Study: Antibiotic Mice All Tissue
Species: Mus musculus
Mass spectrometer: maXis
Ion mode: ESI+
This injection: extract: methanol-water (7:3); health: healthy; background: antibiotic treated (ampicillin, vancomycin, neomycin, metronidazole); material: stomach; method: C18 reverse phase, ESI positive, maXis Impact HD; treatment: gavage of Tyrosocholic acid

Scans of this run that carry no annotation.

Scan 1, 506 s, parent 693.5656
- '184.068': 11
- '209.102': 6
- '214.049': 5
- '225.047': 6
- '321.966': 5
- '335.156': 7
- '337.273': 100
- '338.279': 24
- '339.282': 7
- '377.256': 6
- '378.265': 7
- '379.227': 10
- '379.283': 71
- '380.287': 25

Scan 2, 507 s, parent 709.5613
- '184.074': 100
- '185.077': 16
- '186.082': 3
- '265.260': 7
- '339.294': 7
- '351.254': 16
- '352.259': 6
- '353.266': 26
- '354.274': 5
- '377.272': 6
- '378.279': 6
- '379.284': 87
- '380.286': 16
- '381.295': 5

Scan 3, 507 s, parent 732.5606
- '184.074': 6
- '377.267': 16
- '378.271': 4
- '379.283': 100
- '380.288': 11

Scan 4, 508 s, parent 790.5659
- '184.074': 100
- '185.076': 12
- '186.082': 3
- '191.005': 3
- '431.222': 3
- '431.257': 11
- '433.275': 8
- '434.281': 3
- '603.536': 4
- '605.555': 4

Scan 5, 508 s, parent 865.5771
- '184.072': 7
- '236.245': 5
- '305.980': 9
- '357.316': 6
- '377.269': 6
- '379.283': 27
- '431.174': 5
- '431.252': 6
- '453.172': 5
- '509.281': 100
- '510.284': 44
- '511.302': 7
- '621.489': 5
- '863.563': 8

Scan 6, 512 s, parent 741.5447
- '184.073': 100
- '185.061': 3
- '185.080': 5
- '379.277': 6
- '380.273': 7
- '381.289': 8
- '739.550': 3
- '741.545': 7

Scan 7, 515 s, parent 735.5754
- '125.000': 3
- '184.074': 67
- '185.075': 7
- '377.268': 57
- '378.271': 18
- '379.284': 100
- '380.287': 26
- '381.288': 4

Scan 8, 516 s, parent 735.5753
- '184.074': 78
- '185.073': 7
- '377.183': 3
- '377.266': 60
- '378.272': 15
- '379.282': 100
- '380.285': 20
- '381.289': 10

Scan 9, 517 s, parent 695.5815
- '184.074': 11
- '337.257': 4
- '339.287': 84
- '340.289': 21
- '341.296': 4
- '377.266': 53
- '378.267': 10
- '379.226': 8
- '379.281': 100
- '380.290': 24
- '381.274': 5

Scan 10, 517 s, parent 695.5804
- '184.074': 3
- '337.265': 4
- '339.288': 100
- '340.292': 20
- '377.266': 44
- '378.268': 16
- '379.284': 91
- '380.286': 17
- '381.290': 6

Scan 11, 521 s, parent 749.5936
- '184.073': 24
- '185.071': 4
- '377.266': 65
- '378.268': 20
- '379.282': 75
- '380.290': 13
- '381.291': 4
- '393.298': 100
- '394.303': 16

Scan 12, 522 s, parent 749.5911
- '184.073': 22
- '377.267': 70
- '378.273': 17
- '379.281': 73
- '380.285': 20
- '393.298': 100
- '394.300': 32

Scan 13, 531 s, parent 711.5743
- '184.071': 13
- '211.098': 8
- '339.292': 5
- '351.251': 14
- '352.252': 6
- '353.267': 100
- '354.267': 38
- '377.260': 21
- '378.271': 14
- '379.284': 95
- '380.287': 26
- '381.300': 31
- '382.302': 11
- '414.300': 5

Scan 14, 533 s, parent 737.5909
- '184.073': 59
- '185.078': 8
- '186.080': 7
- '353.260': 7
- '377.268': 31
- '378.269': 19
- '379.284': 100
- '380.287': 32
- '381.293': 15
- '382.303': 4
- '407.308': 8

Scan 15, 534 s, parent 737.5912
- '184.074': 12
- '377.268': 19
- '378.270': 6
- '379.282': 32
- '380.289': 7
- '381.298': 100
- '382.301': 14

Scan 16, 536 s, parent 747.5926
- '184.074': 100
- '185.078': 12
- '341.302': 4
- '385.232': 3
- '744.604': 3
- '745.600': 4
- '747.592': 17

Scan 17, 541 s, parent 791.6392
- '184.073': 51
- '185.077': 4
- '407.315': 100
- '408.319': 25

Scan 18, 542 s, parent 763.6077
- '184.073': 100
- '185.076': 10
- '186.080': 4
- '377.269': 13
- '378.268': 4
- '379.281': 12
- '381.298': 5
- '407.315': 34
- '408.319': 6

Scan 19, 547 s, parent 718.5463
- '110.109': 6
- '133.101': 5
- '144.066': 5
- '184.073': 100
- '185.079': 9
- '204.087': 12
- '363.291': 22
- '364.297': 5
- '438.476': 5
- '577.526': 14
- '578.501': 7

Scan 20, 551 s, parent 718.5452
- '81.067': 6
- '126.056': 8
- '151.145': 5
- '184.034': 11
- '184.074': 100
- '184.882': 6
- '185.871': 6
- '211.129': 6
- '237.224': 6
- '264.268': 6
- '265.255': 5
- '306.272': 6
- '403.149': 6
- '577.516': 21

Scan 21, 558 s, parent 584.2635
- '227.116': 4
- '286.132': 17
- '287.137': 5
- '299.140': 100
- '300.144': 17
- '301.146': 3
- '397.374': 4

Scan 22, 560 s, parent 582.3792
- '213.100': 3
- '227.119': 6
- '269.104': 3
- '271.109': 6
- '286.132': 35
- '287.136': 5
- '299.139': 100
- '300.144': 11
- '397.373': 5

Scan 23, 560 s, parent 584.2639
- '227.119': 7
- '269.103': 4
- '271.108': 4
- '286.132': 36
- '287.133': 5
- '299.139': 100
- '300.143': 18
- '301.145': 4
- '584.265': 4

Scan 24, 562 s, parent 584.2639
- '211.093': 6
- '227.115': 10
- '241.120': 3
- '268.114': 4
- '269.103': 6
- '286.130': 26
- '287.134': 13
- '297.124': 9
- '299.139': 100
- '300.145': 27
- '397.373': 6
- '558.029': 5

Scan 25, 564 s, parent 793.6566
- '95.087': 6
- '133.088': 6
- '184.076': 100
- '185.082': 11
- '216.064': 5
- '265.247': 6
- '341.329': 5
- '367.319': 23
- '368.320': 13
- '449.323': 81
- '450.333': 16
- '451.341': 8
- '462.267': 7
- '606.559': 10

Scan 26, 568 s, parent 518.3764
- '184.076': 4
- '249.067': 9
- '305.131': 46
- '306.134': 10
- '353.257': 5
- '361.195': 100
- '362.195': 27
- '363.205': 8
- '379.249': 4
- '417.257': 31
- '418.260': 14
- '419.218': 5
- '473.315': 11

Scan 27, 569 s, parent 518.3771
- '249.067': 7
- '305.129': 30
- '306.133': 5
- '361.194': 100
- '362.198': 14
- '417.259': 18
- '418.265': 9
- '473.314': 4

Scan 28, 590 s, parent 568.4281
- '264.269': 27
- '265.272': 10
- '281.299': 8
- '282.277': 100
- '283.281': 38
- '284.280': 5
- '299.307': 13
- '300.311': 8
- '309.324': 25
- '310.254': 9
- '310.313': 82
- '311.313': 31
- '327.336': 10
- '383.350': 5

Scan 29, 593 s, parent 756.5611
- '126.025': 6
- '148.007': 6
- '184.073': 100
- '208.068': 3
- '337.251': 4
- '355.265': 3
- '462.265': 5
- '463.273': 3
- '480.280': 8
- '588.536': 4
- '756.560': 33

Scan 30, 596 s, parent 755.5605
- '126.021': 9
- '184.073': 100
- '185.084': 3
- '208.064': 4
- '319.235': 3
- '337.251': 7
- '355.265': 4
- '462.261': 7
- '480.275': 10
- '481.290': 3

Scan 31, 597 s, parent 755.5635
- '107.085': 5
- '109.096': 7
- '126.020': 24
- '146.982': 9
- '148.005': 6
- '159.078': 5
- '184.074': 100
- '337.251': 12
- '355.265': 12
- '356.260': 8
- '462.269': 11
- '480.282': 20
- '481.289': 15
- '572.474': 5

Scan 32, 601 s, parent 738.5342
- '126.019': 8
- '132.976': 6
- '149.130': 7
- '184.074': 100
- '185.072': 12
- '191.131': 6
- '337.249': 11
- '338.246': 6
- '355.260': 16
- '462.269': 19
- '463.258': 8
- '480.222': 6
- '480.283': 21
- '481.278': 13

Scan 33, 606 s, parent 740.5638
- '126.016': 26
- '145.103': 9
- '184.071': 100
- '208.059': 11
- '229.162': 8
- '337.257': 26
- '355.265': 16
- '356.269': 8
- '462.269': 19
- '463.281': 10
- '480.277': 50
- '481.287': 12
- '603.539': 9
- '740.567': 71

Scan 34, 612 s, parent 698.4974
- '104.113': 5
- '109.062': 6
- '119.087': 34
- '120.091': 5
- '129.048': 5
- '149.136': 5
- '165.162': 6
- '184.073': 100
- '230.161': 5
- '284.827': 6
- '339.299': 10
- '347.285': 5
- '665.114': 5
- '698.500': 7

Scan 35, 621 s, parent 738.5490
- '117.097': 3
- '126.024': 3
- '184.075': 17
- '186.084': 4
- '191.144': 4
- '291.215': 4
- '300.120': 3
- '316.156': 5
- '319.248': 3
- '337.247': 7
- '355.268': 6
- '480.284': 6
- '481.270': 3
- '738.552': 100

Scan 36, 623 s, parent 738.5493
- '117.090': 5
- '175.142': 2
- '184.074': 12
- '185.077': 4
- '233.174': 3
- '291.218': 4
- '319.244': 2
- '337.250': 4
- '355.257': 4
- '389.245': 2
- '433.230': 4
- '462.262': 3
- '480.276': 7
- '738.552': 100

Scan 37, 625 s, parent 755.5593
- '126.017': 6
- '184.074': 100
- '337.258': 15
- '338.261': 8
- '355.264': 10
- '462.277': 9
- '480.280': 17
- '571.482': 6
- '697.499': 5
- '710.364': 7
- '710.425': 4
- '711.389': 16
- '712.396': 10
- '713.391': 6

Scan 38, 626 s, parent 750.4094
- '146.984': 4
- '265.922': 4
- '387.295': 5
- '392.316': 5
- '430.287': 5
- '552.997': 4
- '626.507': 4
- '651.518': 4
- '663.359': 5
- '709.217': 8
- '709.387': 100
- '710.388': 43
- '711.382': 69
- '712.396': 16

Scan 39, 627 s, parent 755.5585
- '126.021': 10
- '146.980': 11
- '184.012': 5
- '184.072': 100
- '361.273': 5
- '462.270': 14
- '480.273': 17
- '481.282': 7
- '498.282': 8
- '710.358': 5
- '711.305': 5
- '711.391': 53
- '712.401': 32
- '713.381': 18

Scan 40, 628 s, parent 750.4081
- '709.264': 3
- '709.383': 100
- '710.384': 53
- '711.383': 65
- '712.378': 19

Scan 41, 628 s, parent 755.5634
- '124.998': 7
- '126.024': 14
- '146.983': 9
- '184.074': 100
- '185.070': 7
- '462.272': 10
- '480.284': 10
- '481.279': 18
- '695.459': 8
- '710.388': 9
- '711.299': 8
- '711.381': 49
- '712.388': 33
- '713.390': 17

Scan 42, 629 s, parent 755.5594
- '147.115': 7
- '184.073': 100
- '185.077': 8
- '187.153': 8
- '337.255': 10
- '355.262': 6
- '462.272': 9
- '480.280': 11
- '481.287': 14
- '710.382': 12
- '711.388': 86
- '712.310': 8
- '712.376': 38
- '713.370': 20

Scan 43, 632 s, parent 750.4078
- '709.383': 100
- '710.386': 52
- '711.384': 66
- '712.390': 15
- '713.383': 4

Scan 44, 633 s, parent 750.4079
- '709.384': 100
- '710.386': 44
- '711.384': 49
- '712.387': 15

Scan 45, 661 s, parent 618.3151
- '316.065': 10
- '333.070': 35
- '335.069': 10
- '521.171': 14
- '521.228': 100
- '522.235': 50
- '523.224': 71
- '524.199': 8
- '540.012': 10
- '558.495': 46
- '559.486': 26
- '577.282': 42
- '578.297': 13
- '579.290': 18

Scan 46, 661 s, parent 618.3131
- '315.056': 18
- '317.061': 7
- '333.069': 100
- '334.077': 13
- '335.064': 42
- '455.982': 11
- '476.004': 9
- '521.226': 64
- '522.223': 8
- '523.223': 27
- '524.231': 8
- '540.019': 19
- '558.488': 41
- '559.489': 11

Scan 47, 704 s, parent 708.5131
- '439.207': 7
- '495.269': 87
- '496.269': 30
- '551.327': 100
- '552.258': 7
- '552.335': 34
- '553.345': 9
- '607.395': 87
- '608.395': 33
- '609.400': 10
- '639.504': 14
- '640.498': 11
- '663.455': 61
- '664.463': 27

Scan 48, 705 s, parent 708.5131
- '439.207': 12
- '440.209': 3
- '495.267': 78
- '496.272': 27
- '551.332': 100
- '552.334': 36
- '553.342': 9
- '607.393': 89
- '608.400': 42
- '609.398': 9
- '639.497': 8
- '663.455': 54
- '664.459': 32
- '665.468': 7

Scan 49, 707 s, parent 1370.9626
- '663.455': 26
- '664.467': 6
- '665.437': 5
- '708.410': 6
- '708.517': 100
- '709.515': 45
- '710.522': 20

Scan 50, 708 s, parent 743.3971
- '84.081': 5
- '184.076': 13
- '209.073': 5
- '324.115': 5
- '685.335': 7
- '685.436': 100
- '686.383': 5
- '686.442': 31
- '687.456': 15

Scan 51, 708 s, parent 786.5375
- '122.101': 6
- '123.057': 7
- '123.094': 11
- '124.087': 100
- '125.082': 14
- '126.076': 6
- '184.027': 5
- '184.069': 15
- '495.272': 6
- '551.330': 12
- '552.332': 6
- '607.388': 25
- '608.400': 10
- '663.451': 11

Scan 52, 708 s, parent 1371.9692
- '462.850': 3
- '477.328': 3
- '607.381': 3
- '663.449': 30
- '664.449': 13
- '708.517': 100
- '709.515': 49
- '710.498': 12

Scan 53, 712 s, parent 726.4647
- '552.329': 5
- '685.437': 100
- '686.440': 33
- '687.441': 12

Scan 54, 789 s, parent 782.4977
- '126.021': 7
- '146.982': 44
- '184.073': 100
- '196.873': 7
- '480.284': 7
- '575.512': 9
- '576.507': 7
- '597.480': 17
- '598.496': 11
- '599.492': 6
- '721.482': 9
- '722.489': 10
- '780.544': 11
- '782.505': 64

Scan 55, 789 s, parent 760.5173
- '148.004': 26
- '184.073': 100
- '185.078': 4
- '502.259': 12
- '520.270': 4
- '758.562': 4

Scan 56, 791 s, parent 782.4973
- '86.089': 4
- '146.983': 37
- '184.073': 100
- '186.093': 7
- '263.228': 5
- '468.245': 4
- '575.497': 6
- '597.463': 5
- '597.512': 7
- '721.470': 10
- '722.481': 5
- '724.483': 5
- '780.538': 13
- '782.488': 59

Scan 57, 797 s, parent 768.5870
- '86.097': 5
- '146.979': 13
- '164.008': 10
- '184.072': 100
- '185.072': 12
- '252.873': 5
- '267.002': 4
- '280.087': 7
- '346.784': 7
- '597.491': 5
- '599.499': 5
- '627.541': 5
- '707.508': 6
- '756.554': 4

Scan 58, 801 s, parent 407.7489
- '86.095': 26
- '163.016': 27
- '174.990': 28
- '181.025': 38
- '184.072': 100
- '185.011': 46
- '189.007': 46
- '190.998': 40
- '199.026': 38
- '211.028': 36
- '225.047': 26
- '335.165': 51
- '336.170': 44
- '337.169': 51

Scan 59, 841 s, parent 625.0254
- '393.972': 5
- '415.972': 3
- '455.990': 3
- '475.994': 4
- '477.987': 7
- '540.006': 16
- '541.007': 3
- '558.014': 7
- '622.028': 100
- '623.032': 25
